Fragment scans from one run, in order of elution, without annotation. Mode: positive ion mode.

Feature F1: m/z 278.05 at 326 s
90.9482 | 18; 113.0600 | 16; 146.9739 | 16; 149.0233 | 100; 161.9972 | 67; 163.9764 | 35; 164.9845 | 14; 165.9921 | 27; 204.0064 | 23; 206.0233 | 28

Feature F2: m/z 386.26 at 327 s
133.0860 | 14; 177.1120 | 5; 268.9779 | 10; 285.0094 | 84; 299.0613 | 5; 303.0194 | 4; 355.0695 | 100; 373.0801 | 5

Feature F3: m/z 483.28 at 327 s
139.0754 | 100; 180.8880 | 20; 226.8936 | 29; 236.9144 | 24; 253.1410 | 49; 264.9086 | 21; 292.9402 | 20; 336.8046 | 20; 340.8201 | 22; 481.2625 | 38

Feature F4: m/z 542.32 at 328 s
153.0909 | 7; 157.0860 | 10; 177.1122 | 9; 199.0965 | 41; 241.1068 | 18; 241.1436 | 10; 243.1226 | 100; 244.1260 | 13; 309.1553 | 10; 457.2768 | 10

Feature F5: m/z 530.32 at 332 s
169.0859 | 80; 177.1121 | 100; 180.8876 | 28; 185.0810 | 38; 206.9037 | 39; 218.9039 | 30; 263.9240 | 24; 325.8121 | 27; 340.8206 | 56; 358.8297 | 27

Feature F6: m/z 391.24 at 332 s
149.0233 | 100; 223.0636 | 25; 225.0423 | 22; 285.0094 | 24; 286.0098 | 36; 287.0068 | 37; 299.0614 | 24; 356.0702 | 42; 357.0675 | 41; 358.0681 | 12

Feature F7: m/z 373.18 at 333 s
268.9774 | 14; 285.0093 | 100; 286.0097 | 37; 287.0069 | 27; 288.0072 | 5; 299.0610 | 9; 355.0696 | 18; 356.0698 | 11; 357.0677 | 9; 373.1826 | 8

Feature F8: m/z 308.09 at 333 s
90.9482 | 14; 113.0600 | 100; 151.9766 | 11; 161.9971 | 9; 163.9763 | 17; 165.9922 | 22; 190.0280 | 15; 204.0443 | 15; 206.0231 | 16; 218.0361 | 10

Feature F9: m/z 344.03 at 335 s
98.9847 | 100; 133.0860 | 14; 148.9745 | 9; 165.9920 | 6; 174.9921 | 46; 176.9889 | 9; 205.9274 | 6; 248.0707 | 6; 251.0001 | 8; 261.0417 | 12

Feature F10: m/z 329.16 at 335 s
98.9847 | 100; 174.9921 | 12; 176.9892 | 5; 329.1567 | 11

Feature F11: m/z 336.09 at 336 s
113.0601 | 67; 146.9739 | 40; 163.9765 | 64; 165.9923 | 100; 190.0276 | 70; 191.0365 | 41; 204.0079 | 53; 204.0443 | 74; 206.0235 | 62; 248.0704 | 47

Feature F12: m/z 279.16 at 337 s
113.0600 | 13; 118.9428 | 16; 136.9532 | 9; 149.0233 | 38; 150.0266 | 3; 160.9894 | 47; 177.0050 | 5; 179.0000 | 100; 180.0024 | 6; 226.8932 | 4

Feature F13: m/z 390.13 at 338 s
149.0233 | 36; 245.9819 | 20; 263.9924 | 12; 285.0094 | 100; 286.0097 | 35; 287.0068 | 24; 299.0614 | 12; 355.0696 | 84; 356.0702 | 43; 357.0677 | 33

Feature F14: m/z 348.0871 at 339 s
89.0603 | 4; 98.9847 | 100; 113.0601 | 4; 171.9817 | 5; 174.9921 | 8; 176.9892 | 8; 201.9922 | 7; 245.9820 | 13; 263.9925 | 11; 305.8521 | 5

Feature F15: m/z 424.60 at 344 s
131.0704 | 4; 133.0860 | 100; 153.0910 | 78; 177.1121 | 53; 283.1751 | 5; 367.8069 | 3; 385.8194 | 5

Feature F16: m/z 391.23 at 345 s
149.0234 | 100; 223.0635 | 30; 225.0426 | 31; 245.9820 | 30; 285.0092 | 30; 286.0098 | 52; 287.0070 | 49; 299.0614 | 29; 356.0701 | 53; 357.0677 | 58

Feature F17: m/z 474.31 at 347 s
133.0860 | 100; 147.1016 | 6; 167.0556 | 12; 173.0598 | 15; 175.0754 | 27; 177.1122 | 34; 219.1018 | 8; 225.0428 | 17; 239.0947 | 20; 299.0612 | 17

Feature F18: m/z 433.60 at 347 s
124.0809 | 6; 133.0860 | 100; 134.0893 | 7; 145.0860 | 8; 177.1122 | 26; 197.1170 | 7; 210.9503 | 7; 241.1430 | 6; 285.0095 | 8; 431.2273 | 8

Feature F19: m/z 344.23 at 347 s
98.9847 | 100; 133.0860 | 6; 174.9922 | 50; 176.9890 | 10; 251.0000 | 9; 252.9969 | 5

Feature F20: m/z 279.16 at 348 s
113.0600 | 21; 118.9428 | 14; 136.9532 | 10; 149.0233 | 33; 160.9895 | 48; 177.0050 | 5; 179.0000 | 100; 180.0024 | 6; 208.8829 | 4; 226.8934 | 6

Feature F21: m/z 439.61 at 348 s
124.0809 | 7; 133.0860 | 100; 134.0894 | 6; 145.0858 | 10; 157.0860 | 7; 167.0703 | 6; 177.1122 | 27; 308.8079 | 9; 309.8103 | 6; 340.8205 | 7

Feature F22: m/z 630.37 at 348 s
177.1122 | 11; 197.0809 | 15; 197.1172 | 9; 199.0965 | 37; 200.1001 | 4; 241.1070 | 71; 241.1429 | 15; 242.1103 | 11; 243.1227 | 100; 244.1260 | 13

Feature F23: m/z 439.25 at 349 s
133.0859 | 100; 134.0896 | 5; 145.0859 | 5; 157.0860 | 11; 167.0699 | 5; 177.1121 | 23; 185.0805 | 5; 229.1070 | 10; 340.8210 | 10; 399.8724 | 4

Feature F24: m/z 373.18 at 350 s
268.9770 | 13; 285.0094 | 100; 286.0097 | 37; 287.0070 | 28; 288.0069 | 6; 299.0613 | 8; 355.0695 | 18; 356.0702 | 10; 357.0680 | 9; 373.1833 | 6

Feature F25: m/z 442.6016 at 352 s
113.0601 | 24; 114.0634 | 7; 133.0860 | 25; 149.0449 | 13; 167.0555 | 36; 225.0428 | 13; 324.9859 | 6; 341.0170 | 6; 342.9968 | 14; 359.0282 | 100

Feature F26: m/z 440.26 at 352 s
131.0705 | 7; 133.0860 | 100; 145.0860 | 8; 157.0861 | 10; 167.0702 | 10; 177.1122 | 18; 229.1067 | 16; 315.9628 | 11; 339.0865 | 11; 340.8188 | 15

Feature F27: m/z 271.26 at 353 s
153.0910 | 7; 188.9247 | 7; 191.1431 | 6; 209.1536 | 76; 210.1569 | 11; 229.2160 | 8; 237.1483 | 14; 255.1588 | 100; 256.1623 | 16; 271.2631 | 7

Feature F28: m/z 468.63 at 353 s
131.0705 | 4; 133.0860 | 100; 153.0910 | 64; 171.1013 | 3; 177.1121 | 22; 221.1384 | 4

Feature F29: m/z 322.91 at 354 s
113.0601 | 100; 114.0634 | 5; 208.8830 | 13; 226.8934 | 26; 236.8776 | 3; 237.9932 | 4; 253.8805 | 14; 254.8878 | 4; 280.8668 | 5; 281.8753 | 12

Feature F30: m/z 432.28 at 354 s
149.0233 | 17; 167.0556 | 12; 208.9532 | 100; 210.9501 | 94; 285.0095 | 25; 344.9759 | 38; 345.9760 | 15; 355.0696 | 21; 360.0282 | 26; 361.0260 | 28

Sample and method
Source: Theonella swinhoei
Mass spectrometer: Q Exactive
Preparation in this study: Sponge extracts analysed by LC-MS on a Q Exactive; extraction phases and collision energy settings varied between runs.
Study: Theonella swinhoei (white chemotype)
